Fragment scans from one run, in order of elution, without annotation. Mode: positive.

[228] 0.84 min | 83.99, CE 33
83.97;100

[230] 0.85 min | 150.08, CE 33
102.97;1 103.93;1 120.98;1 122.15;2 123.02;9 131.10;3 131.95;8 132.96;3 150.02;100

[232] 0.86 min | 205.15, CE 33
83.90;2 149.03;5 158.11;3 160.22;5 168.79;7 170.00;53 184.16;3 186.11;31 187.11;100 188.04;14

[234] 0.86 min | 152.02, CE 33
122.54;3 123.16;36 124.10;9 132.97;8 134.24;18 134.88;100 152.15;7

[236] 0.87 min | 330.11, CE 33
163.07;3 198.08;2 217.06;3 241.07;4 259.00;42 277.03;9 294.97;100 312.21;3 313.02;7

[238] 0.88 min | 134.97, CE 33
87.92;3 88.85;100 106.73;38 116.11;5 116.86;12 134.96;8

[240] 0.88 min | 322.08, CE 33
278.01;100

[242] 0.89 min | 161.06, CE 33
118.07;2 129.87;100 130.98;5 131.93;4 132.95;3 143.03;4 144.08;3 161.01;30

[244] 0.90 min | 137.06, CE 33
135.90;100 136.96;9

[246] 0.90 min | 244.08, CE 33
81.97;3 83.87;100 215.08;43 216.20;2 225.10;3 226.08;2 227.08;3

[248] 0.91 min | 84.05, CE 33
83.09;2 83.95;100

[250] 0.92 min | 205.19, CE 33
83.92;3 149.07;5 169.15;8 170.17;30 184.11;4 186.08;31 187.03;100 187.80;7

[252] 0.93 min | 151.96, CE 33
88.94;1 108.98;3 109.96;3 123.03;8 124.14;2 132.96;1 134.89;40 135.95;2 152.06;100

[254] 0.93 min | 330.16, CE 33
162.94;3 198.14;2 241.01;3 258.99;26 277.11;6 295.01;100 312.76;12

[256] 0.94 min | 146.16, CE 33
59.90;7 86.04;14 86.97;43 87.90;2 103.86;38 127.10;4 128.03;57 129.05;37 129.97;2 146.01;100

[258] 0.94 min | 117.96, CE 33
72.00;100 118.00;40

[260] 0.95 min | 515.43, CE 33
258.18;9 284.17;16 341.24;100 342.27;20 432.22;20 458.41;32 459.45;8 469.39;24 472.23;10 497.38;23

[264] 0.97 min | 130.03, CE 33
73.91;1 82.95;1 84.00;1 84.91;14 110.84;2 111.87;7 130.00;100

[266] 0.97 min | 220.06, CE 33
169.94;5 174.06;100 175.00;8 187.07;2 201.87;15 203.02;4

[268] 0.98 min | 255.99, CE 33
123.95;100

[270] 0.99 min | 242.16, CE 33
224.89;100

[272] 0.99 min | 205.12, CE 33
129.88;3 146.03;2 149.10;8 169.22;11 170.07;26 185.97;35 187.01;100 188.10;8

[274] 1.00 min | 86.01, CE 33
84.83;46 85.94;100

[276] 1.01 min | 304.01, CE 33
111.09;3 140.12;2 141.11;2 199.07;23 285.49;6 286.29;21 286.96;100

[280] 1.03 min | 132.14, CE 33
68.86;3 86.89;5 113.00;1 114.03;4 115.11;1 132.03;100

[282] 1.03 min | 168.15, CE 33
149.96;100

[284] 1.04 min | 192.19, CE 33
116.07;2 156.07;8 174.14;100 175.13;12

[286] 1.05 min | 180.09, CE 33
122.99;4 132.19;14 133.07;66 134.12;71 135.05;15 144.96;5 148.05;9 160.97;13 162.06;18 163.02;100

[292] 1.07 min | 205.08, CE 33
149.03;7 169.09;10 169.95;32 186.14;50 187.13;100 188.00;7

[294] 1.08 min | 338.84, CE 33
123.95;7 152.90;6 170.01;100

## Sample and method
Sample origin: Nicotiana tabacum
Material: leaf
Strain: White Burley
Method: LC-MS positive ion mode, Thermo LTQ
Title: M-CMV infected Nicotiana tabacum
Accession: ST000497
